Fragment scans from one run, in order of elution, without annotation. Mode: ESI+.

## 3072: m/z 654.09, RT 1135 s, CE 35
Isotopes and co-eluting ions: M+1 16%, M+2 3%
330.1865 = 100
555.2583 = 96
556.2874 = 63
636.2294 = 47
542.1080 = 38
324.0406 = 22
635.0663 = 19
543.2157 = 11
306.0393 = 9
420.1843 = 9
325.0549 = 9
307.0573 = 8
500.5812 = 7
403.0056 = 7
421.0920 = 7
501.2399 = 5
517.9629 = 5
444.2244 = 3
348.0980 = 3

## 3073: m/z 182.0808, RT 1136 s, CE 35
164.9162 = 100
136.0792 = 16

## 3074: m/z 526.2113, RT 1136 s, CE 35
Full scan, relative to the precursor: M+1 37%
181.9614 = 100
165.0210 = 17
183.0642 = 14
344.8501 = 10
508.4719 = 5

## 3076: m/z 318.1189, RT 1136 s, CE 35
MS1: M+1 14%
182.0905 = 100
136.9299 = 21
165.0466 = 3

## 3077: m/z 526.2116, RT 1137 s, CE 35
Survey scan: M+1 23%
181.9998 = 100
183.0186 = 25
164.9995 = 16
344.9442 = 8

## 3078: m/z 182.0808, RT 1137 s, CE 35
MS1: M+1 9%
164.9465 = 100
135.9652 = 18

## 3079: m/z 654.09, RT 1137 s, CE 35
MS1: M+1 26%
330.1342 = 100
555.2350 = 91
636.2179 = 63
556.2130 = 58
542.1215 = 37
324.0220 = 17
635.1271 = 12
403.2067 = 10
543.1779 = 9
306.1575 = 8
420.2225 = 8
307.1720 = 7
324.9604 = 7
501.0023 = 6
421.2670 = 6
500.0499 = 4

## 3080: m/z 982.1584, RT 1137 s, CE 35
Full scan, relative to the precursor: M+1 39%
653.0771 = 100
555.1776 = 11
635.1154 = 6
964.2501 = 5
847.1283 = 5
659.1443 = 4
420.2192 = 4
871.1810 = 4
542.1147 = 3
884.1416 = 3
330.0021 = 3
831.2499 = 3

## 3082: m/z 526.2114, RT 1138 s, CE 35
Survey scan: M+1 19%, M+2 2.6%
181.9761 = 100
182.9432 = 21
165.0201 = 16
344.7849 = 9

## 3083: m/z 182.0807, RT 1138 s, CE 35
164.9582 = 100
136.0263 = 17

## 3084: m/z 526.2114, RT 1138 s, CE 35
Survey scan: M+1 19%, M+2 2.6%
181.9918 = 100
182.9674 = 27
165.0003 = 18
359.1648 = 13
344.9906 = 10
509.5660 = 9
456.2977 = 9
510.3986 = 5
395.1818 = 5
508.8052 = 4
517.7371 = 4
506.0239 = 3
227.0611 = 3
446.4159 = 3

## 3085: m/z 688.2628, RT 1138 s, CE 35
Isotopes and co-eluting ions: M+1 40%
671.2673 = 100
344.8493 = 96
506.7225 = 55
670.5617 = 48
669.4470 = 26
364.0536 = 24
509.3586 = 23
642.5358 = 21
325.0206 = 21
679.6014 = 15
652.7523 = 14
537.2158 = 13
498.4603 = 11
675.7971 = 10
480.4363 = 10
559.3632 = 10
677.1804 = 9
505.3575 = 8
271.1805 = 8
386.2023 = 7
343.9697 = 7
423.1910 = 6

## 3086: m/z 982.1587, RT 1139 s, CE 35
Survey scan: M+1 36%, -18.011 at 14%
653.1751 = 100
555.2435 = 10
542.1901 = 9
659.0259 = 6
635.2477 = 5
884.2643 = 5
963.9415 = 4
847.2860 = 4

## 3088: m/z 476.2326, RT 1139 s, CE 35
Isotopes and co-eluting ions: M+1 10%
183.0509 = 100
344.9203 = 32
164.9407 = 7
146.8639 = 4

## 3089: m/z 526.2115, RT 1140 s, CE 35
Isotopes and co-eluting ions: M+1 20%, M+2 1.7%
182.0070 = 100
183.0879 = 96
164.8899 = 28
346.1226 = 12
165.9703 = 9
509.7987 = 7
359.2664 = 6
255.2298 = 6
456.3755 = 4
183.9940 = 4
483.3232 = 4
520.7171 = 4
514.9681 = 3
497.4102 = 3
453.0820 = 3

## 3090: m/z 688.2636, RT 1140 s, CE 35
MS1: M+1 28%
670.3510 = 100
507.0187 = 100
344.7298 = 90
671.0657 = 75
679.5229 = 23
324.9219 = 20
351.2153 = 18
652.4050 = 17
532.0977 = 16
370.2374 = 15
634.4960 = 11
555.3876 = 11
341.0584 = 8
505.5530 = 8
498.1874 = 7
570.3132 = 6
536.1524 = 6
364.2557 = 5
553.5843 = 4
415.1006 = 4

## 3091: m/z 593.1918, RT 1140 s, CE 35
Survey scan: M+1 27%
431.0544 = 100
517.8846 = 58
584.4779 = 27
298.7310 = 18
460.9496 = 18
548.3471 = 16
412.2639 = 13
398.9091 = 9
574.7276 = 8
445.3860 = 7
438.9934 = 5
257.0325 = 5
575.4592 = 5
377.4001 = 4

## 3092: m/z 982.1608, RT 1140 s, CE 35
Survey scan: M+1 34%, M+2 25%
653.1591 = 100
659.1783 = 8
555.2564 = 8
542.1725 = 7
964.0576 = 6
635.1122 = 6
871.1907 = 4
847.4457 = 4
884.3639 = 4
636.7112 = 3

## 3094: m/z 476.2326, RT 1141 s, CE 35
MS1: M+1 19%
182.9397 = 100
345.0145 = 22
164.8869 = 7
344.2496 = 5
146.9885 = 5
458.1541 = 4

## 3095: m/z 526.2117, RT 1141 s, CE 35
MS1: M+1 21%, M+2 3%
181.9832 = 100
182.9699 = 75
164.8977 = 17
509.2242 = 10
165.9511 = 9
344.2972 = 8
518.3283 = 8
502.2621 = 7
183.8483 = 6
456.4045 = 5
514.8368 = 5
365.3138 = 5
391.0302 = 5
359.3256 = 4
510.0950 = 4
346.0337 = 4
467.3737 = 3
345.1317 = 3

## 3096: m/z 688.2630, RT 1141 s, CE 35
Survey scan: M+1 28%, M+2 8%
671.2229 = 100
345.0091 = 92
344.3269 = 43
651.5209 = 42
506.9747 = 31
603.1489 = 25
541.5040 = 17
671.9677 = 16
364.1481 = 15
251.2923 = 14
670.1697 = 13
270.8601 = 11
414.3179 = 11
570.9943 = 10
551.6202 = 9
669.4523 = 9
509.2435 = 8
356.3755 = 8
327.2504 = 7
607.3401 = 7
590.9149 = 5
325.1690 = 4

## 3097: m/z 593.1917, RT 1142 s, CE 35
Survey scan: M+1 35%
430.9734 = 100
461.0778 = 29
299.0029 = 16
574.7421 = 13
347.3165 = 11
539.2119 = 10
437.3512 = 10
521.1266 = 10
487.3597 = 8
577.7899 = 8
231.1069 = 8
421.2595 = 7
410.3875 = 7
349.2962 = 6
528.5069 = 6
545.0899 = 6
491.5546 = 6
464.2835 = 6
249.1957 = 6
562.9064 = 6
399.1373 = 6
548.3592 = 5

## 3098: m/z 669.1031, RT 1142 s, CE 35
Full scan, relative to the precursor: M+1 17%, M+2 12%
518.0408 = 100
571.1363 = 98
572.1304 = 91
501.1450 = 67
519.0532 = 65
325.0659 = 62
323.9261 = 57
652.1724 = 50
500.1468 = 42
482.9384 = 37
651.3007 = 35
346.0781 = 30
421.3684 = 25
597.9966 = 20
634.0917 = 20
307.2763 = 18
653.3373 = 14
403.3315 = 14
489.3023 = 12
558.1291 = 12
402.3202 = 11
594.4478 = 10

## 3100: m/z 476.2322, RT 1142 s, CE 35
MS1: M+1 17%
182.9524 = 100
344.9463 = 30
165.0385 = 12
146.9008 = 4

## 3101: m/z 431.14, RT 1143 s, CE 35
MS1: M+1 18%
136.9861 = 100
374.9825 = 32
300.0242 = 20
422.8611 = 18
416.8842 = 7
416.0836 = 6
226.8694 = 6
399.1157 = 4
382.2788 = 4

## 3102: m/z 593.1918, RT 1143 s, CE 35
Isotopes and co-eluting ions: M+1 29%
580.7609 = 100
529.7670 = 94
430.8317 = 64
237.2741 = 60
231.0792 = 53
575.0068 = 43
485.9968 = 42
462.3109 = 41
367.1277 = 32
522.4999 = 32
453.0276 = 29
461.1332 = 26
277.0293 = 14
347.4269 = 14
298.9166 = 13
464.1982 = 13
263.2524 = 10
478.3046 = 10
359.8472 = 9
393.8543 = 6

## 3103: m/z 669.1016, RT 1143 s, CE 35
519.0161 = 100
571.1489 = 89
572.2224 = 84
500.8441 = 82
652.0810 = 64
651.1888 = 59
517.9922 = 57
324.0474 = 50
325.0027 = 35
421.1689 = 31
483.1583 = 30
403.0676 = 21
346.1539 = 19
307.1200 = 14
634.1174 = 9
420.2485 = 8
623.8332 = 8
402.4573 = 6
633.4968 = 6
430.3279 = 5
645.5054 = 4
660.6343 = 4

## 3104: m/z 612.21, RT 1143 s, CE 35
431.1602 = 100
483.2327 = 21
594.2672 = 19
593.6336 = 19
549.0054 = 17
595.4656 = 16
547.3469 = 14
412.8497 = 14
554.6279 = 12
312.2764 = 10
520.8220 = 9
567.3893 = 9
460.9276 = 9
551.1243 = 9
546.1694 = 8
393.4300 = 8
491.6677 = 7
492.3668 = 6
374.2812 = 6
248.1389 = 6
456.2088 = 6
367.3612 = 6

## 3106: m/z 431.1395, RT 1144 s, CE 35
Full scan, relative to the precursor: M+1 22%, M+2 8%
136.9296 = 100
375.0381 = 79
299.9904 = 10
370.3920 = 8
412.9696 = 5
421.5141 = 4
226.9003 = 4
406.8016 = 3

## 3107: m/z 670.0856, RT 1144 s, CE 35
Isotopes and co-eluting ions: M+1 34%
571.1675 = 100
518.0602 = 88
324.0031 = 79
501.0661 = 73
652.2104 = 71
519.2249 = 63
651.1620 = 58
572.0678 = 55
420.2066 = 45
325.1088 = 41
500.0558 = 34
346.1041 = 25
403.2770 = 19
483.1181 = 16
404.1287 = 15
421.1038 = 14
307.0663 = 14
558.0312 = 7
553.3412 = 5
305.8279 = 5
633.3522 = 4
371.2640 = 4

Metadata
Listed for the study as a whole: food metagenome, blank sample
Mass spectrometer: LTQ-FT (Thermo Fisher Scientific)
Sample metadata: organism: food metagenome; food: Pork hum
Project: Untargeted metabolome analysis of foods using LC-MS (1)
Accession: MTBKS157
